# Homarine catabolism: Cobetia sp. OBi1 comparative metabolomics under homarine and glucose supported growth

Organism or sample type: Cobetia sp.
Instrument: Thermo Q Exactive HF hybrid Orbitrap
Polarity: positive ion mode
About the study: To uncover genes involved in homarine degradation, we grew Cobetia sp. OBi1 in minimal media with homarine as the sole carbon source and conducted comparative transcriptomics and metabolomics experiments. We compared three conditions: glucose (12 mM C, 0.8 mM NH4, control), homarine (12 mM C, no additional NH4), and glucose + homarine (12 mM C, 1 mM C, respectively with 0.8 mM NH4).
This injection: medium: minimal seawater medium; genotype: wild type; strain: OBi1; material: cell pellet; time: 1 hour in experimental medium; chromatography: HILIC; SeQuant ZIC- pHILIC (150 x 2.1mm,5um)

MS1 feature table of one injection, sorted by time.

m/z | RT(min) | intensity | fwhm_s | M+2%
154.134 | 11.86 | 1.0e4 | 10 | -
234.998 | 11.86 | 9.1e3 | 10 | -
252.083 | 11.86 | 8.0e3 | 9 | -
103.095 | 11.86 | 7.7e3 | 15 | -
263.013 | 11.87 | 3.8e4 | 12 | -
118.061 | 11.87 | 2.7e4 | 14 | -
308.056 | 11.87 | 2.1e4 | 8 | -
357.046 | 11.87 | 1.7e4 | 11 | -
180.982 | 11.87 | 1.6e4 | 33 | -
198.038 | 11.87 | 1.5e4 | 8 | -
346.028 | 11.87 | 1.5e4 | 8 | -
144.928 | 11.87 | 1.3e4 | 12 | -
243.027 | 11.87 | 1.3e4 | 12 | -
435.024 | 11.87 | 1.0e4 | 5 | -
106.066 | 11.87 | 8.3e3 | 9 | -
424.005 | 11.87 | 7.9e3 | 8 | -
178.986 | 11.89 | 3.5e4 | 52 | -
314.065 | 11.89 | 1.7e4 | 18 | -
278.903 | 11.89 | 1.4e4 | 14 | -
140.959 | 11.89 | 1.3e4 | 18 | -
227.038 | 11.89 | 9.0e3 | 9 | -
179.056 | 11.89 | 8.9e3 | 21 | -
125.090 | 11.89 | 8.6e3 | 7 | -
552.871 | 11.89 | 8.4e3 | 7 | -
249.108 | 11.91 | 4.2e4 | 12 | -
214.006 | 11.91 | 1.3e4 | 19 | -
262.140 | 11.91 | 1.3e4 | 13 | -
218.937 | 11.91 | 1.2e4 | 11 | -
99.092 | 11.91 | 9.9e3 | 16 | -
376.954 | 11.91 | 9.9e3 | 10 | -
271.090 | 11.91 | 8.5e3 | 6 | -
534.260 | 11.92 | 1.4e4 | 11 | -
290.064 | 11.92 | 1.2e4 | 12 | -
88.022 | 11.94 | 2.3e4 | 22 | -
151.087 | 11.94 | 8.9e3 | 18 | -
128.954 | 11.96 | 5.4e4 | 16 | -
124.041 | 11.96 | 2.5e4 | 34 | -
295.019 | 11.96 | 8.7e3 | 9 | -
231.098 | 11.97 | 6.9e4 | 18 | -
350.958 | 11.97 | 1.8e4 | 16 | -
